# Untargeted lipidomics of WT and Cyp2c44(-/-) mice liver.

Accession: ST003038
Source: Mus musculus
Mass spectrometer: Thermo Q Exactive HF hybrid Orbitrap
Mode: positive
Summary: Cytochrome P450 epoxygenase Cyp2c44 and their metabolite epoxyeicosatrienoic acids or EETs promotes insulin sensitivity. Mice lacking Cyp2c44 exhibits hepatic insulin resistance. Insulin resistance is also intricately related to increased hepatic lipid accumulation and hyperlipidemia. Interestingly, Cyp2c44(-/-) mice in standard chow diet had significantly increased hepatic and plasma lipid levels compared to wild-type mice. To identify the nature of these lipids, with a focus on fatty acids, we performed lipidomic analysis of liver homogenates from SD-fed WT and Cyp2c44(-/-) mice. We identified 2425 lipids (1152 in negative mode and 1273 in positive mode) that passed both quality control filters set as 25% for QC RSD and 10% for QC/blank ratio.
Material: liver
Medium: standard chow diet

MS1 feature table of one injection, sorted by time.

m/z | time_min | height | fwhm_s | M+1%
340.394 | 6.63 | 1.1e6 | 4 | -
498.451 | 6.64 | 7.7e6 | 12 | 32
441.303 | 6.64 | 5.0e6 | 4 | -
968.572 | 6.64 | 1.4e6 | 11 | 48
412.342 | 6.64 | 1.1e6 | 4 | -
710.437 | 6.64 | 9.7e5 | 4 | -
404.316 | 6.64 | 9.1e5 | 4 | -
700.456 | 6.66 | 8.7e6 | 5 | 47
473.281 | 6.66 | 8.4e6 | 4 | 29
850.522 | 6.66 | 2.7e6 | 4 | 53
481.425 | 6.66 | 1.7e6 | 14 | -
822.588 | 6.67 | 5.0e6 | 14 | -
774.531 | 6.67 | 4.6e6 | 8 | -
470.245 | 6.67 | 4.0e6 | 5 | 26
453.219 | 6.67 | 3.1e6 | 5 | 28
454.389 | 6.67 | 2.8e6 | 4 | 34
381.373 | 6.67 | 1.7e6 | 5 | -
412.451 | 6.67 | 1.4e6 | 4 | -
460.363 | 6.67 | 1.1e6 | 5 | -
634.408 | 6.67 | 1.0e6 | 6 | -
522.289 | 6.67 | 9.2e5 | 4 | -
508.412 | 6.68 | 4.4e6 | 5 | 37
435.419 | 6.68 | 3.6e6 | 5 | 29
453.430 | 6.68 | 2.6e6 | 5 | -
690.472 | 6.68 | 1.8e6 | 7 | 39
414.321 | 6.68 | 1.7e6 | 12 | -
532.373 | 6.68 | 1.7e6 | 5 | -
335.271 | 6.68 | 1.2e6 | 13 | -
536.407 | 6.70 | 1.8e6 | 5 | -
826.523 | 6.72 | 4.6e6 | 5 | 50
560.369 | 6.72 | 4.0e6 | 4 | -
776.546 | 6.72 | 2.2e6 | 7 | 43
528.462 | 6.72 | 2.0e6 | 11 | 36
775.534 | 6.72 | 2.0e6 | 8 | -
466.329 | 6.73 | 7.5e6 | 5 | 25
646.409 | 6.73 | 3.5e6 | 4 | 36
756.483 | 6.73 | 3.4e6 | 8 | 45
568.494 | 6.73 | 2.0e6 | 13 | 33
419.352 | 6.73 | 1.8e6 | 4 | -
856.534 | 6.73 | 1.3e6 | 10 | 64
734.462 | 6.73 | 1.2e6 | 5 | -
958.640 | 6.73 | 1.1e6 | 10 | 65
444.368 | 6.73 | 1.1e6 | 4 | -
612.521 | 6.73 | 1.0e6 | 55 | 41
696.425 | 6.73 | 9.9e5 | 8 | -
401.341 | 6.73 | 9.3e5 | 4 | -
474.379 | 6.75 | 6.9e6 | 5 | 31
628.196 | 6.75 | 2.9e6 | 3 | -
786.494 | 6.75 | 1.8e6 | 6 | 43
438.334 | 6.75 | 1.7e6 | 4 | -
714.472 | 6.77 | 2.9e6 | 4 | 45
670.424 | 6.77 | 2.8e6 | 4 | -
480.441 | 6.77 | 2.3e6 | 4 | 34
658.409 | 6.77 | 1.6e6 | 5 | 39
782.498 | 6.77 | 1.0e6 | 22 | -
468.441 | 6.79 | 7.5e6 | 7 | 32
353.341 | 6.79 | 9.3e5 | 21 | -
393.373 | 6.80 | 9.6e6 | 5 | 29
458.347 | 6.80 | 3.2e6 | 13 | 28
796.551 | 6.80 | 2.2e6 | 11 | -
584.525 | 6.80 | 1.5e6 | 9 | 43
423.310 | 6.80 | 9.4e5 | 8 | -
468.345 | 6.82 | 6.8e6 | 5 | 26
766.504 | 6.82 | 4.6e6 | 3 | 51
762.494 | 6.82 | 2.8e6 | 3 | -
834.531 | 6.82 | 2.6e6 | 6 | 44
543.383 | 6.82 | 1.2e6 | 3 | -
410.325 | 6.82 | 9.4e5 | 3 | -
482.420 | 6.83 | 7.9e6 | 4 | 30
468.404 | 6.83 | 7.6e6 | 4 | 32
486.451 | 6.83 | 4.6e6 | 8 | 31
391.320 | 6.83 | 4.2e6 | 3 | -
447.308 | 6.83 | 3.7e6 | 5 | 24
494.419 | 6.83 | 3.0e6 | 4 | 34
432.332 | 6.83 | 2.3e6 | 5 | -
726.472 | 6.83 | 1.6e6 | 4 | -
463.282 | 6.83 | 1.5e6 | 6 | 40
343.284 | 6.83 | 1.0e6 | 4 | -
398.399 | 6.84 | 8.2e6 | 4 | 31
818.554 | 6.84 | 4.9e6 | 4 | 55
409.331 | 6.84 | 2.6e6 | 5 | -
716.487 | 6.84 | 2.1e6 | 6 | 43
424.414 | 6.84 | 2.0e6 | 4 | -
508.483 | 6.84 | 1.9e6 | 4 | 30
360.289 | 6.86 | 3.1e6 | 5 | -
950.561 | 6.86 | 2.8e6 | 6 | 53
538.482 | 6.86 | 1.1e6 | 15 | -
933.534 | 6.86 | 9.5e5 | 6 | -
708.518 | 6.88 | 3.3e6 | 4 | 47
672.425 | 6.88 | 1.4e6 | 4 | -
494.396 | 6.88 | 1.2e6 | 4 | -
656.393 | 6.88 | 9.2e5 | 4 | -
744.482 | 6.88 | 8.8e5 | 8 | -
363.289 | 6.89 | 1.7e6 | 4 | -
580.457 | 6.89 | 1.7e6 | 4 | -
836.600 | 6.89 | 1.2e6 | 8 | 51
728.487 | 6.91 | 5.1e6 | 4 | 46
423.383 | 6.91 | 1.8e6 | 7 | -
794.534 | 6.91 | 1.5e6 | 5 | -
778.503 | 6.93 | 5.2e6 | 5 | 46
472.363 | 6.93 | 2.7e6 | 5 | 26
446.347 | 6.93 | 2.1e6 | 6 | -
724.456 | 6.93 | 1.3e6 | 4 | -
816.538 | 6.93 | 1.2e6 | 8 | -
500.467 | 6.93 | 8.9e5 | 26 | -
284.295 | 6.94 | 6.9e6 | 4 | 20
874.582 | 6.94 | 6.5e6 | 21 | 51
776.506 | 6.94 | 3.9e6 | 4 | -
328.321 | 6.94 | 2.8e6 | 4 | -
832.531 | 6.94 | 2.6e6 | 8 | 44
594.413 | 6.96 | 3.1e6 | 4 | -
463.414 | 6.96 | 2.6e6 | 8 | 34
906.572 | 6.96 | 2.0e6 | 33 | 51
730.500 | 6.96 | 1.2e6 | 13 | 44
674.440 | 6.96 | 9.7e5 | 5 | -
626.536 | 6.96 | 9.1e5 | 36 | -
470.420 | 6.97 | 7.9e6 | 5 | 34
465.430 | 6.97 | 4.2e6 | 5 | 30
740.488 | 6.97 | 2.8e6 | 6 | 45
529.343 | 6.97 | 2.7e6 | 4 | -
1578.092 | 6.97 | 1.0e6 | 4 | 86
846.559 | 6.99 | 5.8e6 | 18 | -
844.548 | 6.99 | 2.7e6 | 7 | 51
666.471 | 6.99 | 2.5e6 | 4 | -
952.576 | 6.99 | 2.0e6 | 12 | 52
591.462 | 7.00 | 6.9e6 | 4 | 37
447.287 | 7.00 | 6.7e6 | 4 | 30
425.326 | 7.00 | 6.6e6 | 4 | 34
828.507 | 7.00 | 3.4e6 | 5 | -
463.282 | 7.00 | 3.2e6 | 3 | 29
500.430 | 7.00 | 2.3e6 | 8 | 28
607.455 | 7.00 | 1.7e6 | 5 | 39
450.378 | 7.01 | 6.7e6 | 3 | 27
484.362 | 7.01 | 2.1e6 | 5 | -
457.328 | 7.01 | 1.7e6 | 3 | -
582.473 | 7.01 | 1.5e6 | 8 | -
556.494 | 7.01 | 1.4e6 | 28 | -
850.595 | 7.03 | 7.1e6 | 8 | 53
822.528 | 7.03 | 5.1e6 | 11 | 53
440.336 | 7.03 | 5.0e6 | 4 | 35
706.502 | 7.03 | 3.9e6 | 5 | 40
512.466 | 7.03 | 3.2e6 | 11 | 33
686.441 | 7.03 | 3.1e6 | 4 | 37
847.563 | 7.03 | 2.9e6 | 18 | -
850.525 | 7.03 | 2.8e6 | 7 | 50
468.367 | 7.03 | 2.7e6 | 5 | 25
886.555 | 7.03 | 1.9e6 | 4 | 58
502.410 | 7.03 | 1.5e6 | 7 | 32
445.292 | 7.03 | 1.5e6 | 5 | -
435.346 | 7.03 | 1.4e6 | 4 | -
465.318 | 7.03 | 1.3e6 | 4 | -
497.456 | 7.03 | 1.1e6 | 5 | -
417.336 | 7.03 | 1.1e6 | 3 | -
621.474 | 7.03 | 1.1e6 | 8 | -
632.428 | 7.03 | 9.5e5 | 5 | -
578.418 | 7.04 | 7.1e6 | 5 | 33
590.358 | 7.04 | 4.2e6 | 4 | 31
794.497 | 7.04 | 3.9e6 | 7 | 50
802.500 | 7.04 | 3.5e6 | 5 | 60
495.440 | 7.04 | 2.2e6 | 9 | 37
608.429 | 7.04 | 1.9e6 | 3 | -
842.551 | 7.04 | 1.1e6 | 9 | -
383.315 | 7.04 | 1.0e6 | 5 | -
652.443 | 7.04 | 1.0e6 | 15 | -
742.503 | 7.04 | 9.8e5 | 7 | -
736.456 | 7.04 | 9.8e5 | 3 | -
524.407 | 7.04 | 9.1e5 | 3 | -
804.515 | 7.06 | 5.0e6 | 6 | 51
754.503 | 7.06 | 4.4e6 | 5 | 41
418.353 | 7.06 | 2.0e6 | 5 | -
600.400 | 7.06 | 1.3e6 | 3 | -
409.292 | 7.07 | 5.1e6 | 3 | 19
834.529 | 7.07 | 3.3e6 | 8 | 49
826.499 | 7.07 | 3.1e6 | 3 | 42
423.308 | 7.07 | 2.4e6 | 6 | -
404.336 | 7.07 | 1.4e6 | 4 | -
690.471 | 7.07 | 1.2e6 | 3 | -
732.519 | 7.07 | 1.1e6 | 5 | -
880.571 | 7.08 | 8.8e6 | 7 | 54
748.513 | 7.08 | 7.7e6 | 6 | 39
479.334 | 7.08 | 3.5e6 | 5 | -
442.425 | 7.08 | 2.6e6 | 12 | 34
902.540 | 7.08 | 2.3e6 | 5 | 44
490.402 | 7.08 | 2.2e6 | 5 | 37
425.398 | 7.08 | 2.1e6 | 12 | -
643.420 | 7.08 | 1.7e6 | 7 | 43
552.363 | 7.08 | 1.6e6 | 4 | -
528.425 | 7.08 | 1.6e6 | 6 | -
447.381 | 7.08 | 1.5e6 | 4 | -
295.115 | 7.08 | 1.4e6 | 5 | -
839.528 | 7.08 | 1.3e6 | 12 | -
904.566 | 7.08 | 1.3e6 | 9 | 49
841.542 | 7.08 | 1.2e6 | 13 | -
339.141 | 7.08 | 1.2e6 | 4 | -
758.498 | 7.08 | 1.0e6 | 16 | -
435.308 | 7.09 | 9.1e6 | 4 | 26
808.550 | 7.09 | 8.9e6 | 5 | 49
898.582 | 7.09 | 6.1e6 | 10 | 50
746.498 | 7.09 | 5.0e6 | 4 | 44
413.326 | 7.09 | 4.8e6 | 5 | 24
